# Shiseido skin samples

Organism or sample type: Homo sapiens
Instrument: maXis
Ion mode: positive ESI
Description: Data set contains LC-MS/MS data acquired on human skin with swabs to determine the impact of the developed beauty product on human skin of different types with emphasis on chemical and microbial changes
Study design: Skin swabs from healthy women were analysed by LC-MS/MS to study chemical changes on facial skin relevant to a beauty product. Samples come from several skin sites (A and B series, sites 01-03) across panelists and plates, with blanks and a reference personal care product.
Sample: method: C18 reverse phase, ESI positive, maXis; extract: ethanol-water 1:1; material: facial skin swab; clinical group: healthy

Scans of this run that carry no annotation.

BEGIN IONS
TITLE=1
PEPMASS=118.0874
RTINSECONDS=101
118.0875 999
91.8529 60
END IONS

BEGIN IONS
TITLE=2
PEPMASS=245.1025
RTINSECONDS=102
245.1010 999
194.9149 171
188.9692 132
198.9471 114
165.0201 106
184.9693 56
137.1302 37
227.0172 22
END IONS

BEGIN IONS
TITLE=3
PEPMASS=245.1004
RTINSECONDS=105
245.0988 999
209.1585 181
111.1185 166
192.1411 114
END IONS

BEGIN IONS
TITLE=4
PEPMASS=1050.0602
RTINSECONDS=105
129.0534 999
670.6734 130
782.1645 125
131.0571 97
677.9658 87
870.7479 79
703.6478 72
892.0968 72
943.9845 67
946.0202 62
END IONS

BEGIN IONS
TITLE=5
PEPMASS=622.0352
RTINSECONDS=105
622.0366 999
448.8716 143
274.9443 124
557.1544 118
523.1331 113
437.8405 111
329.9680 110
288.9338 102
427.9902 100
410.9911 97
END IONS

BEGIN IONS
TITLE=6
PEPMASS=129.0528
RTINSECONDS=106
129.0514 999
115.5007 263
END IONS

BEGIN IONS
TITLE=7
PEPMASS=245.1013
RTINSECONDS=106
245.1027 999
216.9695 139
242.0043 139
165.0216 122
198.9591 92
212.9255 60
END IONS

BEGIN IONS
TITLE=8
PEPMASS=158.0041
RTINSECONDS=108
124.9709 999
139.0482 585
102.9706 542
120.9790 489
139.0243 446
125.0044 322
END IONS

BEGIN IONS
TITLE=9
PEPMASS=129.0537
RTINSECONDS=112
129.0508 999
85.0436 354
112.0099 256
111.9706 211
99.0031 55
END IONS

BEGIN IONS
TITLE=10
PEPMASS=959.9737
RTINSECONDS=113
959.9623 999
664.1238 67
782.6164 66
795.6982 56
767.1753 51
813.2797 48
641.7426 47
814.7911 38
790.0302 37
837.2392 34
END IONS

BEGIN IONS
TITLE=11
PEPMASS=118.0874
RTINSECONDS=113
118.0839 999
100.9492 171
END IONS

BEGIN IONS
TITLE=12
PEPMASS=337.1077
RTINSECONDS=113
337.1091 999
261.9152 229
219.0400 196
254.8822 160
335.1581 157
308.9018 145
321.8999 97
END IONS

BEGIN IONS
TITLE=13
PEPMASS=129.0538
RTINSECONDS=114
129.0504 999
99.0474 150
END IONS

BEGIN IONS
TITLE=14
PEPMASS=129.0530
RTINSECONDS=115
129.0530 999
115.9991 173
110.9580 159
END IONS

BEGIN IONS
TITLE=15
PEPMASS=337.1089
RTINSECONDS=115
337.1067 999
101.0604 182
281.8723 105
254.8943 101
318.9782 93
233.7416 50
334.9543 39
END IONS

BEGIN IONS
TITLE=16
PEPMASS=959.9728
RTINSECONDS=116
959.9733 999
957.9646 116
682.7504 100
861.6790 100
703.7281 89
902.0446 75
441.9002 63
499.9419 62
END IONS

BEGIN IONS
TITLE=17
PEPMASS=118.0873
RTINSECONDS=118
118.0862 999
118.1052 148
118.0318 102
END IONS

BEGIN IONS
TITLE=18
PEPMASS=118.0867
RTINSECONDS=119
118.0869 999
98.9970 145
END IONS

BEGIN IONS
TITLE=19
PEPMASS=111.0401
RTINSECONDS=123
97.0279 999
87.0044 729
99.0161 626
79.0189 599
109.0377 221
91.0889 130
100.0298 59
END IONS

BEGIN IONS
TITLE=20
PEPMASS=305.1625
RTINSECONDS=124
204.8879 999
199.1757 736
234.9462 736
216.9428 722
199.2162 661
178.9097 553
266.9528 493
248.9439 486
261.0708 371
285.2807 358
END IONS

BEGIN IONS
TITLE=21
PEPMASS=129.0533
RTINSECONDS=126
111.5062 999
END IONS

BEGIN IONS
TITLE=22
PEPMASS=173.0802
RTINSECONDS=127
173.0807 999
138.9608 104
133.9767 98
138.9910 86
155.1192 58
136.1359 52
END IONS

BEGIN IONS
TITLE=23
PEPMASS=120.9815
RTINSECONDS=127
102.9687 999
84.9609 671
97.0281 331
104.0726 168
END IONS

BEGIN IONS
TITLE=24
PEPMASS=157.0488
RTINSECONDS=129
102.9723 999
157.0500 925
142.9857 413
117.9202 217
END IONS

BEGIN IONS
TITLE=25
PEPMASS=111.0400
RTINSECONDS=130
79.0168 999
108.9571 999
88.0181 192
END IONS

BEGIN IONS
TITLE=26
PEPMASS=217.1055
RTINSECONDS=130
217.1056 999
183.0953 124
134.9399 58
191.0256 55
83.0244 42
174.9774 41
199.0502 33
176.9684 25
END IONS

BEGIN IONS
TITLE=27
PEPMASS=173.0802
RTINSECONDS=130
173.0792 999
116.9975 90
151.0654 80
END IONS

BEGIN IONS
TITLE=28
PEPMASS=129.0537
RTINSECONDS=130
129.0529 999
125.0124 216
102.0888 163
END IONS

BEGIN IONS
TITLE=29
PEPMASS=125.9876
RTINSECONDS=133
99.0049 999
80.9953 522
108.9867 326
END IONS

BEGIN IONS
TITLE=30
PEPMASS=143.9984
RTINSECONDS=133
84.9607 999
112.0342 583
143.9945 531
133.9785 416
102.0131 397
102.9733 359
88.9551 225
120.0372 53
END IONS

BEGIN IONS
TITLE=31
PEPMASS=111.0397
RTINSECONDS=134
79.0001 999
97.0262 914
106.9761 610
END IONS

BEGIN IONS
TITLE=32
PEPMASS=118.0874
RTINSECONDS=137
118.0854 999
117.9602 168
118.1211 85
END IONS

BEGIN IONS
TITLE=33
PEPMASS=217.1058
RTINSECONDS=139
217.1071 999
192.9805 101
188.0253 95
199.9931 92
202.9454 92
157.0392 86
174.9728 74
END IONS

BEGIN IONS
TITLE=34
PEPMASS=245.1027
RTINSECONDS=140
245.1022 999
223.0521 201
191.9207 138
END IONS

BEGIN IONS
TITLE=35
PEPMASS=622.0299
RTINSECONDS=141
622.0315 999
289.9284 147
332.9377 121
269.9286 113
413.9843 111
216.9909 109
524.8909 106
226.9096 104
452.2328 103
351.9568 94
END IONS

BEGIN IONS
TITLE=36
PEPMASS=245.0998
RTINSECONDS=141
245.0992 999
158.0573 197
225.9915 104
END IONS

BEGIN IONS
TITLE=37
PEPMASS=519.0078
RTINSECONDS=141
507.4950 999
498.4999 810
510.0164 308
465.6847 306
238.9516 296
483.5084 209
480.8224 201
191.0231 196
446.2868 184
517.1136 184
END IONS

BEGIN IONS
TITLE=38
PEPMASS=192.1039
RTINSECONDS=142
192.1025 999
174.9721 507
188.9651 259
156.9722 248
150.9907 231
162.0072 184
132.9875 152
131.9275 135
175.0160 41
END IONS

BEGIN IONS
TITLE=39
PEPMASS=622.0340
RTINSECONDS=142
622.0325 999
413.9819 248
364.8047 187
236.8602 163
455.9899 160
516.6839 128
365.8012 126
546.2681 122
445.8351 115
393.9775 107
END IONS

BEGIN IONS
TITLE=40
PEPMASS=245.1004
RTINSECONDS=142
245.1028 999
239.9352 220
185.0386 108
225.8077 44
END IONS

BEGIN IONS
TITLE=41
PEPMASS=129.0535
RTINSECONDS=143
129.0550 999
114.0446 333
END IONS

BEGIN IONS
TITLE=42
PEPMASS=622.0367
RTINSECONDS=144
622.0305 999
506.8309 136
527.1765 108
236.9059 105
356.8078 95
539.7975 86
455.9993 71
332.8528 66
394.7947 64
410.8411 63
END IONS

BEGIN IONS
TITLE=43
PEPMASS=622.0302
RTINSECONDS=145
622.0289 999
368.8788 120
540.0030 120
462.7618 102
305.8530 100
429.8517 98
331.9593 97
407.8459 93
478.9689 88
573.1814 88
END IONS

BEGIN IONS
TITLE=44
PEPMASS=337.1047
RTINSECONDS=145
274.8785 999
270.9559 699
325.9423 564
280.9268 528
326.9433 500
299.9292 492
308.9022 485
326.9122 450
238.8887 428
335.2301 393
END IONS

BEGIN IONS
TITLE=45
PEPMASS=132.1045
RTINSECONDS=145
132.1027 999
86.0959 609
113.9653 240
END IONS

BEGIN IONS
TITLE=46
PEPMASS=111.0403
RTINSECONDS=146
88.0254 999
79.0173 580
87.0060 365
97.0131 287
97.0250 287
82.0209 277
100.0323 269
74.9743 175
END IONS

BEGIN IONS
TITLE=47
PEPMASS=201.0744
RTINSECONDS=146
201.0750 999
131.0858 106
131.9720 60
182.0556 38
185.2386 27
END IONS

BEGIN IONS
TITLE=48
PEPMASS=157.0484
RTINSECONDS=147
157.0519 999
116.0004 745
END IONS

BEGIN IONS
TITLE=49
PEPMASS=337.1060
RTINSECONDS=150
337.1103 999
302.9630 247
335.2147 245
233.0837 229
210.0713 192
279.2312 179
295.1654 152
317.1707 134
END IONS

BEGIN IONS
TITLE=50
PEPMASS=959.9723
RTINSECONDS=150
959.9685 999
740.6985 136
352.9156 129
320.8956 109
608.2320 96
825.9947 95
958.0018 89
709.9214 79
565.9908 76
958.0385 64
END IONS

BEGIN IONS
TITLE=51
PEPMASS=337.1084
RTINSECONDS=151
133.0673 999
278.8383 840
189.0443 743
220.8811 672
310.9079 504
335.2516 424
321.8418 354
307.1405 177
95.1199 168
236.0569 141
END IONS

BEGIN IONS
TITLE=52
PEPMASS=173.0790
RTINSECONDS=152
173.0793 999
142.9877 246
149.9363 176
156.9588 151
164.0003 107
163.0117 89
END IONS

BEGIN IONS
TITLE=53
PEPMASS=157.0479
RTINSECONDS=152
157.0456 999
142.9859 298
133.9804 241
115.9693 210
102.9716 186
106.9602 179
124.9759 173
120.9796 128
116.0316 111
138.9926 106
END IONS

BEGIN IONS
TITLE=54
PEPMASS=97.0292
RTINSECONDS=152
95.0419 999
78.9967 908
END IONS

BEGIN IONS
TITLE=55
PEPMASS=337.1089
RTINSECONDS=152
337.1053 999
269.9274 253
308.9106 242
335.2217 221
315.8970 153
319.1903 141
329.2027 123
320.9857 105
224.8952 75
147.1545 27
END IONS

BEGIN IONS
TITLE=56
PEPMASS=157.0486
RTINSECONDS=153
157.0472 999
107.9596 368
115.9670 348
84.9560 210
111.9614 190
END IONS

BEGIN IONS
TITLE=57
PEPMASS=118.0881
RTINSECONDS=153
118.0869 999
100.0413 52
END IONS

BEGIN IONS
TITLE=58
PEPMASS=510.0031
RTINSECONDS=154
498.4884 999
507.4928 682
433.9427 645
491.3136 597
508.0045 578
250.9093 436
471.2884 347
299.9043 313
347.3833 294
489.4763 291
END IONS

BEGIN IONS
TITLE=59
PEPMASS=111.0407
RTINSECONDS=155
90.5279 999
99.5290 303
108.5398 300
79.0176 284
98.5132 255
94.6443 191
97.7154 178
92.9861 146
88.8645 64
END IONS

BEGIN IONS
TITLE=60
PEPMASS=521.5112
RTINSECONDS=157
498.5024 999
507.4926 873
386.9029 502
508.0079 452
502.7864 443
345.9022 398
176.0243 371
439.8459 366
508.5065 307
268.9281 298
END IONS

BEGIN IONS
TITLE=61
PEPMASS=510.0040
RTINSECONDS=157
507.4993 999
498.4972 641
508.0013 440
460.4944 248
498.6642 231
480.5103 225
499.0130 203
500.7414 201
150.9706 197
395.4830 182
END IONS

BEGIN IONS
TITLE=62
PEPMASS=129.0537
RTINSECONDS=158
129.0538 999
108.9591 117
END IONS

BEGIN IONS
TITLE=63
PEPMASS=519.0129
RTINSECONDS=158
507.5029 999
516.5080 461
446.8274 454
395.4654 451
460.5011 395
508.0222 389
236.9585 340
316.8600 340
168.9798 337
498.5106 319
END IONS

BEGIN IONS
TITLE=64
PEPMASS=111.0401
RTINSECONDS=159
88.0230 999
100.0309 521
79.0185 469
97.0274 426
87.0052 418
END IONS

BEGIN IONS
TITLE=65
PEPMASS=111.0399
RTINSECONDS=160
88.0230 999
100.0294 454
77.9984 229
99.0178 199
90.0067 154
79.0187 131
109.0180 66
97.0294 51
END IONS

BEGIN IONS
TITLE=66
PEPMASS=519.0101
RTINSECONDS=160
507.5070 999
498.9966 477
516.5252 329
370.8794 315
383.3722 305
429.4986 300
234.8577 265
396.4766 209
301.3445 201
358.9673 201
END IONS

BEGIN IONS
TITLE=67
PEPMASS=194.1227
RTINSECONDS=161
194.1208 999
174.9722 353
176.9796 341
133.0867 297
136.0705 256
140.9655 232
171.0019 188
156.9777 79
158.9704 79
END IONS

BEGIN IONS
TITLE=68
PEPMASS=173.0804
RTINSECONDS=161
173.0781 999
130.0391 91
155.0657 66
125.9669 33
END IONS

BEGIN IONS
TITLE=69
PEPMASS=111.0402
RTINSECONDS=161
87.0054 999
97.0103 398
88.0204 356
82.0677 292
90.0079 292
END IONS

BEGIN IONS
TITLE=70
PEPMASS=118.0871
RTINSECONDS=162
118.0857 999
100.0253 292
END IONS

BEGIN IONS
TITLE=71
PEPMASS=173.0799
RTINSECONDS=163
173.0782 999
115.9698 146
155.0529 138
138.9632 133
133.9794 114
95.0871 107
163.9574 94
134.9768 24
END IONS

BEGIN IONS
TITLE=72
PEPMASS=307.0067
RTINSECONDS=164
307.0081 999
305.1590 569
278.9266 310
269.9162 286
251.0875 280
217.8791 247
297.9331 235
252.1863 199
305.2496 171
252.8992 87
END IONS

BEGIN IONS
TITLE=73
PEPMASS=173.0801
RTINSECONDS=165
173.0791 999
126.9321 100
147.0308 94
135.9524 90
170.1721 20
END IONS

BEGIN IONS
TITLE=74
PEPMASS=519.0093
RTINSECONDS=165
498.5097 999
507.5049 987
499.5038 458
424.9754 423
232.8790 419
404.4960 400
408.8394 372
227.9207 349
449.3131 294
299.0746 282
END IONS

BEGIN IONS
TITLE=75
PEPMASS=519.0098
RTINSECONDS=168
507.4955 999
498.4860 503
395.4873 478
370.4224 445
442.9871 430
346.9985 412
365.4386 390
383.8243 354
498.9933 354
339.3656 350
END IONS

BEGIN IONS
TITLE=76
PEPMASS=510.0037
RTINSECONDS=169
507.4986 999
498.4952 622
508.0018 190
464.4322 169
256.9773 145
357.9221 144
398.8590 142
385.8637 141
342.8234 133
435.3166 127
END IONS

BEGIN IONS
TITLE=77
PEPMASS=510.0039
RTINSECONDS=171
507.4937 999
498.4962 474
507.9965 188
427.0172 132
445.1818 124
465.8509 121
508.0341 119
386.4768 113
192.9382 110
446.5443 109
END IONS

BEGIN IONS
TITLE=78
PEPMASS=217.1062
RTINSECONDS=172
217.1026 999
157.0456 112
105.0382 68
193.9738 63
198.9594 55
END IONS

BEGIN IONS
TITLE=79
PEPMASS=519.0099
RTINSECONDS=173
507.5040 999
498.4922 392
516.5092 270
395.4786 194
343.8398 136
481.8438 136
428.8532 116
428.8737 111
363.8977 108
500.8462 106
END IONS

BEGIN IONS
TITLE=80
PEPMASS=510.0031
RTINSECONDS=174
507.4987 999
498.4883 597
418.8326 140
405.8542 137
507.2575 136
380.3329 130
491.9338 123
508.0118 112
453.8006 106
506.9496 104
END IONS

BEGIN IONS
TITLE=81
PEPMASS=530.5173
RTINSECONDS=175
498.5021 999
425.9402 372
519.0187 326
451.4915 277
469.8269 277
370.8845 274
280.9230 271
149.0867 266
397.8520 263
432.8496 254
END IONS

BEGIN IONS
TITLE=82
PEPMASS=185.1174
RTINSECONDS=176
185.1150 999
133.9769 193
162.0087 176
84.9589 51
167.0116 50
181.1258 49
160.9693 48
161.9764 47
156.9976 46
120.9770 41
END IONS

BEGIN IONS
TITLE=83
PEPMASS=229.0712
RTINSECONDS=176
193.9872 999
204.9549 979
188.9694 729
END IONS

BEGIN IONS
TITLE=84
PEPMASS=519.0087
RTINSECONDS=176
508.0008 999
507.4951 887
516.5349 575
472.1805 484
236.9726 472
507.5306 446
433.9482 442
405.3742 412
338.8623 373
428.3449 360
END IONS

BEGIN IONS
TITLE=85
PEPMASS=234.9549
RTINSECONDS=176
234.9510 999
193.9459 265
198.9294 260
205.0374 225
180.9167 187
207.0554 176
193.1038 160
END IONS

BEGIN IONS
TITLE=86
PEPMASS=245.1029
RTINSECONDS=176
210.1427 999
186.1151 826
END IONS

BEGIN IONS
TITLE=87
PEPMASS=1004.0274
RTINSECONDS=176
943.9946 999
944.9589 207
321.9448 120
822.3000 111
754.1470 109
514.2355 96
907.6863 90
768.1625 87
768.7755 70
677.9958 69
END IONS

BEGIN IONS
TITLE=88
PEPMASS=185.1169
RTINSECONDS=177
185.1138 999
148.9662 141
162.9920 133
163.1143 102
131.9692 99
174.9845 75
162.0208 68
179.9969 48
END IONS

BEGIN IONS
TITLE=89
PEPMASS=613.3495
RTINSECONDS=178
436.8253 999
354.8380 992
241.9436 876
398.8565 811
411.9436 710
572.9271 630
503.8069 616
523.3371 565
400.8096 500
556.8168 478
END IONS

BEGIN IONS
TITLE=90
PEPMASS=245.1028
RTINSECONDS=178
245.1048 999
181.9077 283
197.0068 213
134.9401 166
173.0095 164
164.9194 64
END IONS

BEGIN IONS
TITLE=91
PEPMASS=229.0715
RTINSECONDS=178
204.9948 999
192.9384 973
188.9712 895
181.0398 584
END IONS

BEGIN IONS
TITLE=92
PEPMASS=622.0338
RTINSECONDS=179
622.0333 999
409.7633 262
349.9656 204
249.0490 174
179.1255 164
377.8879 159
448.3558 145
309.9479 122
461.8470 114
584.7513 113
END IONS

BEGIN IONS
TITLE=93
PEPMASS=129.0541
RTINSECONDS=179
129.0512 999
111.9687 631
84.0831 180
END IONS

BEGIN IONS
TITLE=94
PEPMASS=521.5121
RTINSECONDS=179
498.4837 999
507.4933 678
283.9704 432
451.4884 425
420.9513 387
498.9962 363
396.8537 342
340.8931 311
489.8256 308
451.9632 304
END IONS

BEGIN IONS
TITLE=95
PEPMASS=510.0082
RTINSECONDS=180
507.4916 999
433.9525 358
237.0004 343
447.8749 337
376.3738 298
303.0697 279
109.0247 270
451.9510 246
507.9995 240
433.4834 225
END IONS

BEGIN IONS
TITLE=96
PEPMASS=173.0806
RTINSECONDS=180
173.0801 999
137.0593 149
128.1135 104
154.9653 100
155.1023 91
139.0730 90
85.9368 88
150.0174 85
90.9003 64
END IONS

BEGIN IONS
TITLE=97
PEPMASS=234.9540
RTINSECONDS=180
234.9532 999
231.0875 431
206.9988 394
197.9947 352
216.9410 149
END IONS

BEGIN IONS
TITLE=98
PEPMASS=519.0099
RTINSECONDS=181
507.5012 999
498.4932 354
473.8407 276
519.0108 269
321.9412 258
452.4479 234
333.9388 170
348.9653 165
507.4525 161
349.8941 130
END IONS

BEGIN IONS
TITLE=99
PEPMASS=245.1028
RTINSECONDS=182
245.1003 999
183.9332 142
163.0017 110
END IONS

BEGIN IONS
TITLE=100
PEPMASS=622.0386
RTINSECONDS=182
622.0304 999
542.0159 344
371.8406 314
383.7820 308
543.7987 266
526.8455 252
518.0336 233
540.0005 222
413.9894 208
388.2610 203
END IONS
